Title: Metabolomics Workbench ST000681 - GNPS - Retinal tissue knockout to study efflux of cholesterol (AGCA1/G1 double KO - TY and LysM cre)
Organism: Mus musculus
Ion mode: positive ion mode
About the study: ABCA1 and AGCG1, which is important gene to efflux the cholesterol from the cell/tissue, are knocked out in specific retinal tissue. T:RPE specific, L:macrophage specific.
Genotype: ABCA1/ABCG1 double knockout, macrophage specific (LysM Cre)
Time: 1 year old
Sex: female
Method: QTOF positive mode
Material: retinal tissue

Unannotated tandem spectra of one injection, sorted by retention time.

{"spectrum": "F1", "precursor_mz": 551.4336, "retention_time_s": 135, "mz_array": [119.0852,120.0885,133.0859,177.1102,221.1398,238.1709,283.1756,295.1953,313.2029,327.2016,331.2158,333.2494,355.2233,383.1946,399.3046,523.4233,534.2879,540.2290,540.2534,540.3871,540.4462,551.4328], "intensity_array": [4,1,5,5,2,1,3,4,23,52,11,1,1,2,43,10,7,1,2,2,100,18]}

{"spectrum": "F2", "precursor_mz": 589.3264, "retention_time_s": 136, "mz_array": [59.0625,133.0851,177.1109,221.1376,283.1754,311.2555,327.1997,371.2281,526.3751,540.4448,553.2517,567.4493,584.4730,589.3251], "intensity_array": [18,3,4,1,1,3,2,28,1,2,15,4,84,100]}

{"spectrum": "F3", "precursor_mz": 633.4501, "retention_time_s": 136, "mz_array": [311.2568,313.2062,355.2791,371.2266,377.1945,395.2133,531.2739,540.4504,551.4324,553.2566,567.4437,573.3461,573.4168,584.4751,589.3267,589.4287,591.4297,631.4422,633.4553], "intensity_array": [2,1,3,6,2,1,1,1,1,4,1,3,34,26,42,56,5,1,100]}

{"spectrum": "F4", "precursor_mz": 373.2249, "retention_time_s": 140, "mz_array": [59.0629,133.0982,207.1557,219.1732,220.1180,220.1243,227.1973,235.1436,289.1958,289.2740,306.0870,306.1830,306.1907,306.2009,306.2179,306.2368,306.2617,306.2987,313.2100,338.2637,356.2765,373.2223], "intensity_array": [11,2,4,5,2,2,5,4,3,100,3,3,2,2,3,4,6,26,3,2,3,42]}

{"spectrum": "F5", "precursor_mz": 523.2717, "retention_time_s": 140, "mz_array": [59.0627,184.0735,220.1261,235.1503,289.2725,289.3026,301.1414,306.1043,306.2166,306.2986,307.9588,327.2293,331.1399,356.3164,373.2215,373.2728,373.2978,373.3204,403.2773,463.2926,463.3079,523.2732], "intensity_array": [41,2,2,5,21,3,2,1,3,11,3,2,5,1,27,4,2,3,2,1,2,100]}

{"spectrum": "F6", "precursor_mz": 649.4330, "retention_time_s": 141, "mz_array": [341.3052,487.2782,506.3660,524.3731,546.3538,546.4136,561.1613,561.2869,561.3729,649.4271], "intensity_array": [2,26,1,7,50,7,1,4,100,83]}

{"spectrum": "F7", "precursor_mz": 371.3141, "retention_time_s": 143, "mz_array": [59.0624,199.1117,241.1713,259.1948,279.0974,283.2669,301.1410,311.2472,311.2653,325.3076,336.2990,341.2808,342.3732,349.2201,353.3110,366.1373,366.2109,366.2650,366.3289,371.3113], "intensity_array": [22,3,1,1,3,1,6,2,1,1,1,2,100,1,1,3,2,20,1,2]}

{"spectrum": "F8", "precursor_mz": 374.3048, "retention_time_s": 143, "mz_array": [59.0630,236.1513,279.0971,283.1800,301.1404,311.2450,311.2596,339.2516,339.3056,342.3705,354.3772,357.2744,366.1410,366.2079,366.2668,366.3465,371.1669,371.1950,371.2478,371.2729,371.3122,374.3016], "intensity_array": [3,5,6,2,5,2,2,2,3,100,2,4,2,2,23,2,2,20,5,3,9,22]}

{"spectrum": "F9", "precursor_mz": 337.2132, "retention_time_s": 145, "mz_array": [59.0628,149.0229,205.0867,279.1635,292.9826,313.1577,317.1146,317.2624,337.2099], "intensity_array": [100,17,2,1,1,4,11,1,7]}

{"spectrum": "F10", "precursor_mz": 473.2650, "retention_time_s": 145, "mz_array": [59.0626,149.0211,205.0868,279.0947,279.1036,279.1636,313.1387,313.1547,316.1071,317.1155,317.1387,317.1938,317.2390,319.2642,337.1059,337.1490,337.1634,337.2158,337.2422,337.2717,456.3817,473.2632], "intensity_array": [100,50,10,6,5,5,14,12,4,39,5,14,4,11,9,6,7,34,7,12,6,97]}

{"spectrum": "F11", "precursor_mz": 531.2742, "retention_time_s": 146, "mz_array": [119.0847,133.0629,133.0854,177.1118,195.1228,235.1474,239.1485,263.1281,283.1752,307.1173,397.2002,411.1801,479.3932,482.3266,492.3429,496.3349,496.4204,531.2713], "intensity_array": [21,4,7,9,2,1,3,2,66,2,3,2,17,3,7,1,100,22]}

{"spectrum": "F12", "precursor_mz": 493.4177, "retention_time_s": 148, "mz_array": [59.0633,124.9994,215.1247,301.1459,311.2935,335.1776,383.3351,391.2720,391.2951,391.3149,413.1754,413.2612,413.2918,413.3191,430.2583,430.2971,430.3340,430.3883,433.1502,434.2690,476.3009,493.4166], "intensity_array": [5,2,2,3,88,2,7,1,2,1,4,6,3,10,2,2,2,100,4,3,4,13]}

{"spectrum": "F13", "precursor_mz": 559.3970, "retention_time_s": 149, "mz_array": [59.0624,159.0632,184.0719,264.1369,311.2923,367.3286,381.3013,399.2092,430.3924,441.3263,483.3643,493.3461,493.4087,493.4307,501.3469,518.3583,532.2822,532.3798,533.2831,550.2907,550.3055,550.3875], "intensity_array": [7,2,16,2,2,2,12,3,6,5,4,13,2,2,2,36,2,9,27,3,3,100]}

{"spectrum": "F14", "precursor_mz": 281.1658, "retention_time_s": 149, "mz_array": [57.0711,58.0748,85.0363,121.0304,122.0292,123.0300,123.0519,127.0895,133.1003,138.0484,149.0221,150.0246,151.0275,205.0856,206.0918,207.0911,264.1595], "intensity_array": [2,2,2,8,5,5,2,1,2,1,59,99,100,5,2,12,1]}

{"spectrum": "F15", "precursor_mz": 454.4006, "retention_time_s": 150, "mz_array": [89.0607,133.0850,134.0860,135.0899,151.0980,177.1125,195.1228,221.1386,239.1480,240.1515,241.1521,301.1409,435.3661,437.3755,452.3952,454.4004], "intensity_array": [1,12,2,1,2,6,4,1,100,5,7,7,48,8,88,14]}

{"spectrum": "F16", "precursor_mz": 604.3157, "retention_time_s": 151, "mz_array": [239.1481,435.3635,452.3943,454.3998,457.2716,457.3488,501.3753,517.2945,517.3503,517.4090,604.3135], "intensity_array": [1,3,4,1,1,74,100,3,46,1,39]}

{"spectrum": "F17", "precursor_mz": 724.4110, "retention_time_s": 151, "mz_array": [88.1124,580.5372,659.2888,675.2607,695.3595,722.0975,724.4095], "intensity_array": [18,1,2,2,61,1,100]}

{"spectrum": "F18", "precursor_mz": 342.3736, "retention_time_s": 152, "mz_array": [72.0833,128.0655,133.0978,142.0772,143.0829,145.1027,157.1019,161.1326,171.1137,173.1313,175.1437,187.1472,188.1524,199.1521,213.1596,239.1839,252.1821,269.1394,269.2253,301.1389,325.3045,342.3717], "intensity_array": [2,2,1,1,1,3,3,1,2,2,1,1,1,2,3,1,2,1,17,10,2,100]}

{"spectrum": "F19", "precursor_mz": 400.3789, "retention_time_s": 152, "mz_array": [88.1113,199.1481,201.1623,231.1582,269.2275,283.2683,301.1401,311.2908,325.3194,333.2776,340.2340,342.0987,342.3070,342.3719,365.2036,365.3190,382.2598,382.2802,382.3276,383.3162,383.3593,400.3754], "intensity_array": [3,2,1,2,10,1,9,43,3,1,3,2,1,100,1,1,6,4,2,3,2,52]}

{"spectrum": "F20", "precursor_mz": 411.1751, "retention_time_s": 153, "mz_array": [133.0643,133.0852,149.0189,151.0948,177.1126,195.1210,251.0516,301.1470,311.2933,328.2248,342.3720,382.2807,391.3372,394.3339,400.3789,408.3047,408.3686,411.1693], "intensity_array": [2,7,2,5,6,100,2,1,8,3,13,3,79,1,14,1,46,14]}

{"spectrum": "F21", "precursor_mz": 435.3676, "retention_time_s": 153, "mz_array": [133.0617,133.0838,151.0966,165.0288,177.1104,181.1047,194.1085,195.1214,196.1229,239.1519,311.2934,328.2240,342.3751,353.2623,391.3396,400.3141,400.3781,408.3723,411.1730,411.2608,411.3517,411.3801], "intensity_array": [5,2,4,2,6,3,2,100,4,6,14,5,19,3,96,3,18,73,43,6,3,2]}

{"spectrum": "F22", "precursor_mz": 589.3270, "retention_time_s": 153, "mz_array": [59.0622,195.1196,391.3417,408.3680,411.1717,419.1809,553.2545,589.3267], "intensity_array": [28,3,7,6,3,4,98,100]}

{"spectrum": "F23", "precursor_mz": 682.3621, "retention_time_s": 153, "mz_array": [391.3413,400.3736,408.3661,411.1703,553.2527,581.2341,589.3260,589.4360,637.2963,682.3613], "intensity_array": [4,1,3,2,62,1,100,1,5,38]}

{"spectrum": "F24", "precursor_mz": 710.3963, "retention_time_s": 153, "mz_array": [74.0977,342.3724,391.3411,408.3639,411.1657,525.1771,553.2525,581.2391,581.2637,589.3253,589.4309,589.4686,637.3075,682.3599,682.4716,682.5122,710.3893], "intensity_array": [10,1,5,2,2,1,60,3,2,100,2,1,10,60,2,1,50]}

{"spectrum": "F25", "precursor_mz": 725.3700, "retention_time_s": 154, "mz_array": [88.1123,89.0714,89.1161,391.3392,553.2502,581.2444,589.3272,637.3008,659.2969,682.3561,710.3939,723.0804], "intensity_array": [100,4,18,4,63,4,90,16,2,66,71,3]}

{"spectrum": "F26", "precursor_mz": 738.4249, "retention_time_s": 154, "mz_array": [101.1069,102.0902,102.1273,553.2543,581.2455,589.3273,637.3038,659.2981,682.3632,710.3938,725.4135,738.4172], "intensity_array": [1,2,17,6,6,10,17,1,8,8,100,70]}

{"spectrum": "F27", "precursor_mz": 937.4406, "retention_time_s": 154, "mz_array": [219.1727,301.1411,525.1893,553.2592,581.2435,583.3866,584.3826,589.3261,637.3076,638.3097,654.3309,655.3342,659.2885,682.3617,710.3878,725.4143,738.4203,937.4417], "intensity_array": [2,45,1,5,13,5,2,8,33,4,2,1,81,7,7,82,100,90]}

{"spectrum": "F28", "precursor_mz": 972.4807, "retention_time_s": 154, "mz_array": [301.1412,525.1790,581.2422,582.2479,635.2789,637.3041,638.3107,654.3316,655.3376,659.2888,725.4150,738.4189,937.4442,972.4801], "intensity_array": [3,1,13,2,1,100,25,45,9,9,4,5,8,14]}

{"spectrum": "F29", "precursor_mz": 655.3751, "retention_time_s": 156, "mz_array": [337.0236,338.0272,393.0862,394.0898,469.1177,470.1210,525.1799,526.1831,581.2421,582.2448,583.2495,636.2769,637.3054,638.3074,639.3317,639.7651,639.9631,640.3439], "intensity_array": [4,2,5,4,2,3,9,19,20,62,2,3,12,100,5,2,5,3]}

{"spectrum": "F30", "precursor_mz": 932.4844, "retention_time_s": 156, "mz_array": [279.1584,337.0222,338.0277,393.0858,394.0901,469.1164,470.1218,525.1797,526.1842,581.2429,582.2466,637.3053,638.3096,654.3320,932.4805], "intensity_array": [2,4,2,4,3,2,3,8,18,22,46,100,30,45,11]}

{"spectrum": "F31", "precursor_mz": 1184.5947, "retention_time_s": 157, "mz_array": [119.0854,263.1279,307.1171,397.2014,411.1788,531.2740,532.2783,548.3010,581.2427,637.3060,654.3318,932.4875,1184.6019], "intensity_array": [2,1,2,5,3,100,2,15,3,22,9,2,55]}

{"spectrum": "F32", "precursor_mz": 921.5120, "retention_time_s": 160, "mz_array": [161.0960,175.1480,177.1633,193.1585,211.1483,215.1788,267.2110,284.3036,285.1320,285.1674,285.2221,303.1792,531.2763,553.2583,581.2424,637.3069,638.3109,639.3160,640.3174,654.3350,659.2878,921.5107], "intensity_array": [13,6,2,5,1,1,6,2,2,4,100,1,3,7,2,11,5,4,3,3,6,69]}

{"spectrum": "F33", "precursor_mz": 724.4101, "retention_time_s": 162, "mz_array": [88.1129,580.5384,675.2609,695.3601,722.1085,724.4112], "intensity_array": [15,1,1,35,1,100]}

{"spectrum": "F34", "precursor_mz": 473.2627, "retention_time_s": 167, "mz_array": [59.0620,149.0227,167.0311,212.2436,251.0440,279.1589,285.2193,298.2719,300.1826,301.1422,303.1486,327.2348,341.0862,341.1016,341.3003,358.2965,358.3666,366.1957,366.2542,391.2068,391.2863,473.2630], "intensity_array": [20,100,15,2,2,8,2,8,2,22,5,2,3,2,2,44,14,2,9,3,16,21]}

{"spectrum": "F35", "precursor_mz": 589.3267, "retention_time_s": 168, "mz_array": [59.0625,263.1304,397.2011,411.1757,419.1850,531.2740,553.2559,569.2302,569.3771,569.4519,569.4840,589.3272], "intensity_array": [47,1,2,1,3,23,62,35,1,1,1,100]}

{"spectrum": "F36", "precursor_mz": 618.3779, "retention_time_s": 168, "mz_array": [88.1124,397.1990,531.2747,553.2538,569.2323,569.4880,589.3284,618.3793], "intensity_array": [17,1,15,42,20,1,100,21]}

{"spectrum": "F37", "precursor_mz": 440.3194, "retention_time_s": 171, "mz_array": [57.0350,57.0718,59.0542,59.0648,71.0866,87.0471,101.0593,115.0683,115.0777,117.0884,123.1134,159.0617,169.0900,231.1664,274.9743,292.9820,317.1031,317.1168,317.1986,384.1541,395.2620,440.3229], "intensity_array": [8,12,24,9,2,28,8,6,35,3,6,10,7,16,13,30,14,100,55,37,21,77]}

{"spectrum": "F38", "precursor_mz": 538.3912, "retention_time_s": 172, "mz_array": [104.1072,184.0737,239.1487,283.2655,294.3141,312.3275,317.1165,392.2870,423.2852,440.1974,440.2566,440.2869,440.3211,448.3179,449.3729,464.8469,466.3244,466.4182,521.3965,538.3840], "intensity_array": [1,5,1,4,31,14,5,3,3,3,1,5,5,11,1,1,100,2,3,23]}

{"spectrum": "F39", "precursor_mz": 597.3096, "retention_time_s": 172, "mz_array": [59.0630,184.0725,283.2656,294.3149,312.3271,317.1142,319.1198,392.2915,440.3020,440.3205,448.3187,449.3742,449.3897,455.1404,466.3279,466.4203,520.3773,538.3925,595.3878,597.3084], "intensity_array": [18,4,3,12,6,2,1,1,1,1,5,1,1,2,41,1,1,15,1,100]}

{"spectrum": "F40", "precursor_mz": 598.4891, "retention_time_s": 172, "mz_array": [59.0625,89.0600,133.0853,177.1115,221.1358,283.2638,294.3156,303.2863,312.3265,371.2258,440.3025,448.3210,455.1383,466.3313,466.4044,520.3754,538.3889,538.4416,539.2547,581.4676,595.4156,598.4876], "intensity_array": [30,2,6,6,3,3,12,4,6,2,3,10,8,63,4,2,28,3,5,28,3,100]}

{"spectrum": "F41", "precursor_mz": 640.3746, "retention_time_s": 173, "mz_array": [102.1287,159.0790,177.1079,294.3152,299.3021,303.2909,371.2337,440.2820,448.3045,455.1309,466.3308,538.2892,538.3874,538.4370,539.2592,539.2874,581.4673,597.3097,598.3130,598.4158,598.4875,640.3769], "intensity_array": [8,1,2,2,2,2,2,2,2,2,17,1,7,2,3,1,16,100,82,2,72,33]}

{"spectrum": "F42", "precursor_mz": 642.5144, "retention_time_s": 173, "mz_array": [59.0639,303.2893,440.3038,448.3281,455.1239,456.1378,466.3286,538.3693,539.2495,581.4623,597.2545,597.3070,598.3124,598.4056,598.4903,625.4705,625.5144,640.3757,640.4434,640.4847,640.5141,642.5179], "intensity_array": [2,2,3,2,2,4,15,3,4,18,2,100,86,5,72,5,2,73,3,3,3,28]}

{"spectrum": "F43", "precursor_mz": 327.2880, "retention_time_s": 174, "mz_array": [53.0420,59.0625,98.9805,149.0219,152.0592,153.0679,168.0524,174.9907,184.1111,205.0872,233.0429,251.0015,259.2337,295.1420,295.2591,310.2332,313.1374,313.1526,313.1744,313.2563,313.2856,313.3626], "intensity_array": [4,3,3,100,3,4,2,10,2,13,6,9,3,3,3,11,4,11,3,8,5,16]}

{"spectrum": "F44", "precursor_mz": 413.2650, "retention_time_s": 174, "mz_array": [59.0499,59.0619,149.0230,168.0616,174.9894,175.1391,189.0197,205.0864,233.0328,233.0433,251.0004,309.3385,310.2340,313.1545,313.2659,327.0155,327.0810,327.1766,327.2759,327.3199,396.2686,413.2709], "intensity_array": [5,12,72,5,7,5,5,19,6,6,12,8,15,28,6,5,52,7,5,6,10,100]}

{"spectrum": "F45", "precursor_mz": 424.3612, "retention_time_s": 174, "mz_array": [101.0594,149.0233,205.0861,233.0310,239.1475,250.9951,301.1398,310.2307,313.1391,313.2726,327.0134,327.0670,327.0814,327.1835,327.2364,327.2641,327.2961,396.2655,413.2660,413.3090,413.3377,413.3727], "intensity_array": [5,23,5,6,22,5,11,5,8,5,9,6,17,9,5,13,6,5,100,13,13,5]}

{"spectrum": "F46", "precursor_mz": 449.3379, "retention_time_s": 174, "mz_array": [59.0622,149.0207,205.0812,239.1455,252.1377,313.2581,327.0702,327.1727,327.2308,327.2708,395.3080,413.2662,413.3121,413.3295,424.2142,424.2810,424.3334,424.3542,424.3794,424.4148,444.3784,444.4056], "intensity_array": [100,6,6,22,11,6,19,8,6,16,10,95,16,18,6,16,9,16,16,6,34,8]}

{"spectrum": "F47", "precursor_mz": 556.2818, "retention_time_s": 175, "mz_array": [107.0499,131.0856,159.0798,175.0153,223.0647,231.0771,253.1235,299.0616,327.2022,355.0730,371.1019,371.2284,373.1008,413.2671,420.1854,483.1965,514.4000,537.4374,539.2583,554.2623,554.4669,556.2772], "intensity_array": [1,2,24,5,1,6,3,1,2,4,5,2,3,1,2,10,1,9,100,87,25,11]}

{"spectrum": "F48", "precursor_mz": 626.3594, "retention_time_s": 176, "mz_array": [88.1123,159.0798,175.0148,231.0769,253.1225,357.0731,371.2307,373.0943,420.1877,483.1948,537.4379,537.5455,539.2549,539.3914,554.1776,554.2601,554.4678,556.2763,556.3649,556.4402,556.4889,626.3581], "intensity_array": [14,11,3,4,3,2,2,2,1,9,3,1,100,1,1,36,10,10,3,11,1,65]}

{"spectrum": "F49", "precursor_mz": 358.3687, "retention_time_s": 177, "mz_array": [149.0222,279.1612,284.2683,284.2944,301.1406,341.0970,341.2937,358.3667], "intensity_array": [19,1,1,1,100,4,2,14]}

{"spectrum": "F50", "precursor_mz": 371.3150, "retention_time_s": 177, "mz_array": [59.0619,88.1130,111.0467,129.0513,147.0644,147.1187,149.0253,191.1882,274.9760,279.1536,292.9760,292.9963,301.1404,311.2916,312.2918,323.2995,341.0833,341.3150,353.3050,354.3421,358.2881,358.3699], "intensity_array": [16,4,2,3,2,2,4,2,4,2,2,2,100,18,5,2,4,5,3,5,2,37]}

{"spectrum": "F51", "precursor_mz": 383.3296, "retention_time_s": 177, "mz_array": [59.0611,135.1180,199.0931,247.0475,285.0123,301.1393,311.2942,312.3019,341.0968,341.3147,353.3384,358.3670,365.3061,369.2851,370.3094,370.3643,371.1941,371.2092,371.2555,371.3250,371.3759,383.3294], "intensity_array": [3,2,2,2,3,100,13,5,10,4,3,25,3,2,2,13,4,2,2,5,4,43]}

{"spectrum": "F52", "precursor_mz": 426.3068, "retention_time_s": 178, "mz_array": [101.0593,149.0228,167.0313,261.1526,279.1559,301.1384,311.2911,312.2959,341.0924,358.3675,370.3732,371.1822,371.2063,371.3709,383.1423,383.2666,383.3314,391.1402,391.2851,391.3432,409.2836,426.3115], "intensity_array": [3,100,12,1,6,20,3,1,1,5,4,1,1,1,1,2,25,3,25,1,7,6]}

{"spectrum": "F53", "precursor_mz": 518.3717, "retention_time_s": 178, "mz_array": [149.0224,159.0636,167.0322,279.1539,301.1440,358.3633,370.3640,381.3000,383.2321,383.2935,383.3300,391.2836,409.2815,426.1856,426.2559,426.2953,426.3176,426.4161,441.3228,483.3829,501.3537,518.3697], "intensity_array": [100,81,20,16,49,12,9,65,8,7,60,50,24,9,10,26,8,8,23,8,11,29]}

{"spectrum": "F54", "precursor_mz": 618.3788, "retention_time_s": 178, "mz_array": [88.1127,119.0850,149.0213,159.0619,279.1628,301.1406,358.3698,381.2982,383.3289,391.2772,391.2959,426.3018,441.3206,501.3622,518.3729,531.2778,579.2963,579.3494,579.3995,579.5263,579.5524,618.3760], "intensity_array": [40,2,5,8,3,100,2,16,14,5,7,4,5,2,10,5,4,2,3,2,4,42]}

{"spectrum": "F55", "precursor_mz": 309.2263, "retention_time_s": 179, "mz_array": [59.0509,59.0607,59.0654,121.1026,123.1177,127.0990,131.0863,149.1292,161.1337,163.1486,175.1443,175.1667,193.1445,231.1364,256.2266,256.2492,267.1385,273.1688,273.2011,273.2307,273.2546,309.2303], "intensity_array": [8,4,1,5,5,4,3,6,2,19,5,5,3,4,6,6,4,100,13,4,23,16]}

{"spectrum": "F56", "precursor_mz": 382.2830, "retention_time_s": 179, "mz_array": [59.0506,87.0469,101.0588,115.0750,203.1341,231.1596,254.1523,273.1668,273.2459,309.1345,309.2254,309.2444,337.1058,337.1549,337.2131,337.2443,337.2746,337.3125,354.1592,354.2482,354.2733,382.2863], "intensity_array": [18,23,8,17,8,14,11,73,11,14,28,11,10,10,100,15,25,16,8,20,16,39]}

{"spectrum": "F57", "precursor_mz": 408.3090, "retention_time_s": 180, "mz_array": [133.0870,149.0224,195.1217,221.1756,222.1898,236.1563,250.1792,266.1664,273.1661,302.1529,309.2224,337.2181,367.2707,382.2785,382.3036,384.2976,384.3177,384.3393,391.2977,391.3396,396.2609,408.3072], "intensity_array": [21,100,60,31,19,29,82,29,34,20,26,66,88,34,28,31,31,83,21,35,61,81]}

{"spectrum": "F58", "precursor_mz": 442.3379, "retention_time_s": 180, "mz_array": [59.0504,149.0222,175.1316,195.1229,236.1630,250.1795,273.1678,302.1508,327.2940,337.2250,354.2401,367.2704,382.2515,382.2912,384.2913,384.3299,391.2859,391.3391,396.2543,408.3124,425.3138,442.3350], "intensity_array": [22,82,26,40,47,61,29,18,20,47,17,69,19,64,30,71,24,68,35,100,77,71]}

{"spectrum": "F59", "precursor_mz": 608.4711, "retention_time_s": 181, "mz_array": [263.1286,309.2802,397.2023,411.1764,419.1842,435.1609,435.1829,531.2748,545.2734,553.2570,603.3392,603.4360,608.4727], "intensity_array": [2,4,2,4,4,2,1,38,1,100,11,1,6]}

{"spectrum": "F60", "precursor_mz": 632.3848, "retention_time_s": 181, "mz_array": [59.0617,88.1131,102.1282,263.1236,309.2784,397.2018,411.1829,419.1861,435.1602,435.1783,531.2703,545.2852,553.2532,591.3687,591.4534,603.3267,603.3497,603.4376,608.3653,608.3948,608.4647,632.3801], "intensity_array": [2,5,3,1,11,2,4,5,5,4,30,2,100,2,3,8,6,2,1,4,16,39]}

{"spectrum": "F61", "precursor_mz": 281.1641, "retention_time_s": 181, "mz_array": [57.0742,58.0721,121.0287,122.0302,123.0335,125.0625,149.0222,150.0253,151.0280,169.0354,205.0834,206.0818,207.0869,281.1647], "intensity_array": [2,2,6,4,6,1,64,83,100,4,4,4,9,3]}

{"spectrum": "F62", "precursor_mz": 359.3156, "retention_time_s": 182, "mz_array": [59.0623,85.0659,149.0240,149.1313,150.0261,151.0274,163.1452,171.0272,205.0911,206.0891,207.0894,209.1882,247.2434,265.2422,265.2612,281.1623,283.2176,283.2599,283.2689,301.1396,341.2985,342.0951], "intensity_array": [10,14,59,11,73,100,11,12,9,7,26,5,10,6,10,22,11,8,14,9,6,7]}

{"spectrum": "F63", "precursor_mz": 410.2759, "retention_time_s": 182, "mz_array": [115.0723,132.1380,149.0234,150.0252,151.0248,207.0918,259.1917,265.2523,283.2278,283.2639,296.3340,341.3035,359.2070,359.3603,359.3802,371.2241,371.3079,371.3287,388.2441,388.3444,388.3935,410.2781], "intensity_array": [5,14,8,11,9,6,5,6,7,12,7,7,30,9,12,7,9,12,7,6,100,23]}
